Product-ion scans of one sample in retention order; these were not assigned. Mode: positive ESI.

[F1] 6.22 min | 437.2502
50-100%: [437.2512]
15-50%: [377.2291]
0-15%: [378.2330	375.2279	293.1174	277.1402	269.0800	165.0170	147.0444]

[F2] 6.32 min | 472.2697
50-100%: [135.0798	119.0850]
0-15%: [469.3138	469.1872	415.2148	307.1882	281.1399	203.1812	201.1661	136.0838	133.0579	129.0540	120.0891	111.0430	109.1016	107.0847]

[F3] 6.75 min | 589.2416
50-100%: [246.0863	186.0657]
0-15%: [589.2423	425.1581	409.1657	395.1472	313.2748	247.0894	204.0754	202.0609	187.0671	185.0567	159.0410]

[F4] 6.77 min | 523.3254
50-100%: [184.0735]
15-50%: [523.3255	137.0579]
0-15%: [521.3438	520.3407	340.1600	339.1600	306.2825	299.1241	186.0814	185.0760	177.0912	165.0929	163.0776	153.0916	147.0447	125.0006	104.1069]

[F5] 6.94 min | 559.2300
50-100%: [186.0654]
15-50%: [313.2734	239.2377]
0-15%: [559.2318	331.2838	314.2791	275.2554	257.2481	240.2361	233.0771	232.0718	221.2256	204.0771	187.0687	137.1319	123.1177]

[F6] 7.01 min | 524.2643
50-100%: [186.0652	137.0592]
15-50%: [272.1042	189.0909	177.0911	163.0751]
0-15%: [487.2999	325.1438	313.1420	293.1167	190.0955	179.0706	162.0662	161.0589	151.0744	149.0603	147.0430	138.0627]

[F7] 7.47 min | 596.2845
50-100%: [323.1283	314.1149	201.0909	186.0651]
15-50%: [355.1526	324.1338	209.0800	191.0714	167.0710	163.0747]
0-15%: [356.1587	315.1200	299.0928	291.1021	251.0938	202.0945	192.0764	181.0858]

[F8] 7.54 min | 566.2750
50-100%: [293.1178	284.1040	186.0655]
15-50%: [325.1427	294.1213	201.0904	137.0605]
0-15%: [326.1455	295.1279	285.1068	283.0984	269.0781	252.0772	204.0755	179.0703	163.0755	162.0669	161.0610]

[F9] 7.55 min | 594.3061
50-100%: [325.1424	293.1156	284.1050]
15-50%: [592.3600	591.3500	294.1184	201.0897	163.0759	161.0605	137.0579]
0-15%: [591.4181	531.3327	326.1513	295.1275	285.1081	269.0811	251.2000	179.0720]

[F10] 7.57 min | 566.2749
50-100%: [293.1173	284.1038	186.0649]
15-50%: [325.1426	294.1207	201.0905	163.0752	137.0595]
0-15%: [326.1480	285.1077	283.0961	269.0806	252.0792	204.0747	202.0934	179.0695	162.0660	161.0589]

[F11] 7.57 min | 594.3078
50-100%: [293.1167	284.1037]
15-50%: [325.1441	294.1195	201.0912	163.0759	137.0590]
0-15%: [591.3529	533.3430	326.1449	285.1029	283.0970	252.0795	202.0934	179.0702	175.0711	162.0655	161.0596]

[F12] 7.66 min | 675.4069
50-100%: [675.4102]
0-15%: [673.4030	642.4051	622.0242	295.2254	291.1851	277.2164	259.2083	189.1097	184.0729	135.1149	125.0949]

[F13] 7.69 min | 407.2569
50-100%: [366.2159	186.0660]
15-50%: [407.2577	367.2197	147.0444]
0-15%: [405.2607	368.2261	351.1898	349.2172	307.1693	216.1143	187.0712	165.0545]

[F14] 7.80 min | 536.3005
50-100%: [163.0745]
15-50%: [533.3480	203.1077	164.0819]
0-15%: [534.3306	277.2207	231.0992	204.1115	203.1785	193.0878	177.0953	162.0697	145.1036	107.0478	103.0543]

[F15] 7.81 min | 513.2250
50-100%: [186.0649]
0-15%: [513.2181	511.3005	511.2664	511.2200	510.2570	341.2982	291.1189	204.0772	187.0678	171.0401	119.0860	109.0995]

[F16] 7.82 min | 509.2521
50-100%: [509.2494	507.3301]
15-50%: [186.0648	163.0751]
0-15%: [477.3168	467.3489	341.3031	327.1606	291.1197	284.1053	203.1808	203.1070	164.0812	137.0572	135.0789	131.0511	107.0862	107.0480]

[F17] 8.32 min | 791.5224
50-100%: [407.2549]
15-50%: [408.2598]
0-15%: [409.2626	405.2418	403.2980	386.2791	369.2709	368.2669	367.2622	221.1892	204.1830	203.1798	191.1055	184.0731	178.1688	177.1638	177.0923	163.1495]

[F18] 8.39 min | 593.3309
50-100%: [235.0598]
15-50%: [593.3320	337.0948	319.0824	259.0627	217.0496	205.0492	177.0901]
0-15%: [591.3898	575.3206	355.1027	338.1012	320.0841	301.0724	277.2155	251.1939	236.0648	203.1760]

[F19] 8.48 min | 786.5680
50-100%: [203.1795]
15-50%: [204.1830]
0-15%: [407.2566	403.3039	402.3009	221.1900	165.0907]

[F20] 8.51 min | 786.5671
50-100%: [203.1794]
15-50%: [204.1829]
0-15%: [407.2560	403.3044	402.3008	221.1897	165.0912]

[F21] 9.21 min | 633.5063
50-100%: [633.5042]
0-15%: [490.4019	489.3848	468.4031	467.4062	461.3558	440.3849	439.3816	433.3258	412.3558	411.3495	405.3053	385.3269	383.3162	377.2636	355.2838	155.1442]

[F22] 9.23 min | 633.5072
50-100%: [633.5054]
0-15%: [631.4551	489.3991	468.4159	467.4083	461.3602	441.3845	440.3875	439.3793	383.3091	356.2857	355.2861	155.1422	147.1176	127.1094]

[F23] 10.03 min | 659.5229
50-100%: [659.5218]
15-50%: [355.2815]
0-15%: [515.4088	495.4301	493.4272	467.4096	466.4005	465.3937	383.3153	377.2659	184.0761	155.1425	127.1124]

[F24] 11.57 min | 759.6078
50-100%: [759.6107]
15-50%: [321.2398]
0-15%: [757.5904	699.5503	647.5204	645.5372	615.4992	587.4666	531.4033	503.3680	440.3887	439.3854	322.2431]

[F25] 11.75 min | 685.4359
50-100%: [685.4347]
0-15%: [552.3312]

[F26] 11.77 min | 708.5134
50-100%: [663.4565	607.3914	551.3281	495.2662]
15-50%: [664.4564	608.3923	552.3336	496.2696]
0-15%: [708.5148	665.4581	609.3968	607.2979	553.3320	497.2695	495.1890	440.2125	439.2057	184.0726]

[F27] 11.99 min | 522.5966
50-100%: [522.5974]
0-15%: [270.3145]

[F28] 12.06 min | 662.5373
50-100%: [662.5437]
15-50%: [467.4070	383.3162]
0-15%: [495.4261	489.3886	468.4146	461.3615	440.3850	439.3776	433.3295	411.3485	405.2961	155.1426]

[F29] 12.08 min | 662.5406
50-100%: [662.5370]
15-50%: [489.3906	467.4105	439.3813	411.3427	405.2908	383.3156	155.1402]
0-15%: [495.4398	490.3902	468.4129	461.3668	412.3526	406.2947	384.3213	239.2349	211.2067]

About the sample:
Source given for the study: food metagenome
Instrument: maXis
This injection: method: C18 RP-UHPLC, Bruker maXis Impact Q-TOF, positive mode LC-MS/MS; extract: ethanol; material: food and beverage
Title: Global Foodomics dataset 3500
